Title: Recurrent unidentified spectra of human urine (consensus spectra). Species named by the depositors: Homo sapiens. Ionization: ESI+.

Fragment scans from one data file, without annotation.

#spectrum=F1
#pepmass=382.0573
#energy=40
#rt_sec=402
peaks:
{206.025, 100}; {234.035, 11}; {238.029, 10}; {206.082, 9}; {260.050, 9};
{288.045, 8}; {262.029, 7}; {242.033, 7}; {218.042, 7}; {220.048, 6};
{210.034, 6}; {306.056, 6}; {280.040, 6}; {206.118, 4}; {248.036, 4}
$$$$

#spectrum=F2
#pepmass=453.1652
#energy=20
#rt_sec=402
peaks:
{277.096, 100}; {453.165, 32}; {322.115, 4}; {277.022, 4}
$$$$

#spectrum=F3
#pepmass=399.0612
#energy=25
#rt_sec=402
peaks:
{193.028, 100}; {237.018, 74}; {255.028, 44}; {329.092, 43}; {284.070, 41};
{399.061, 41}; {211.038, 32}; {311.081, 25}; {342.039, 16}; {219.007, 12};
{285.070, 11}; {355.071, 9}; {175.017, 9}; {353.056, 8}; {223.094, 6};
{283.126, 5}; {302.081, 5}; {194.031, 4}; {330.095, 4}; {166.017, 4}
$$$$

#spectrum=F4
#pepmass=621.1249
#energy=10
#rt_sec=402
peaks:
{396.061, 100}; {621.124, 29}
$$$$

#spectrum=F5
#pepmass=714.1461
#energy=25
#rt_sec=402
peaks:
{489.082, 100}; {414.050, 71}; {507.092, 22}; {282.029, 18}; {300.039, 17};
{445.092, 13}; {406.081, 11}; {388.070, 6}; {151.039, 5}; {432.061, 4}
$$$$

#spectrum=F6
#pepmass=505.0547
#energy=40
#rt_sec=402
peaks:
{402.051, 100}; {151.039, 73}; {164.071, 67}; {386.033, 44}; {371.009, 31};
{254.011, 22}; {345.029, 13}; {372.017, 12}; {420.062, 11}; {178.086, 8};
{417.075, 7}; {313.988, 5}; {70.065, 5}; {201.123, 4}; {150.055, 4}
$$$$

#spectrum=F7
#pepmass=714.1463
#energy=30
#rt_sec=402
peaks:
{414.050, 100}; {300.039, 44}; {282.029, 43}; {489.082, 32}; {406.081, 28};
{388.071, 14}; {445.092, 10}; {151.039, 8}; {256.049, 7}; {432.061, 7};
{507.093, 6}; {264.018, 6}; {404.089, 6}
$$$$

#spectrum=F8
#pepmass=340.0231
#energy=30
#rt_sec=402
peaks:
{238.004, 100}; {256.014, 64}; {254.011, 60}; {271.038, 27}; {151.039, 13};
{279.007, 10}; {296.100, 9}; {196.006, 8}; {164.071, 7}; {272.022, 6};
{297.017, 6}; {238.988, 6}; {259.013, 5}; {241.002, 4}
$$$$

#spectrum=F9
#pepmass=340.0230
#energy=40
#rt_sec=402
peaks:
{238.004, 100}; {256.014, 61}; {254.011, 60}; {238.988, 38}; {256.998, 35};
{137.060, 34}; {151.039, 33}; {207.969, 22}; {196.990, 22}; {164.071, 14};
{196.006, 9}; {211.048, 8}; {272.022, 6}; {208.953, 6}; {210.044, 5};
{220.977, 5}; {257.053, 5}; {296.100, 5}; {215.000, 4}; {241.002, 4};
{259.013, 4}
$$$$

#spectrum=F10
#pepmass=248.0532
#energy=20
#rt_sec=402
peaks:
{248.053, 100}; {230.139, 7}; {224.969, 3}; {225.007, 2}; {209.030, 2};
{224.994, 2}; {171.065, 2}; {231.088, 2}; {224.928, 2}; {146.035, 2};
{231.068, 2}; {151.039, 2}; {178.226, 1}; {224.899, 1}; {126.022, 1};
{183.966, 1}; {153.055, 1}; {205.990, 1}; {224.022, 1}
$$$$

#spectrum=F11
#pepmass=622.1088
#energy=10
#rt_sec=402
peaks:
{440.050, 100}; {422.040, 25}; {622.109, 21}; {458.061, 19}; {404.029, 10};
{380.029, 10}; {464.088, 8}; {446.076, 7}; {324.039, 6}; {397.064, 5};
{360.039, 5}
$$$$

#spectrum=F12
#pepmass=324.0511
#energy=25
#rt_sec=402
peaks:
{282.029, 100}; {256.050, 91}; {300.040, 87}; {238.039, 48}; {274.060, 13};
{264.018, 13}; {151.039, 10}; {227.023, 9}; {324.052, 8}; {278.100, 6};
{257.010, 4}; {307.098, 4}; {298.072, 4}
$$$$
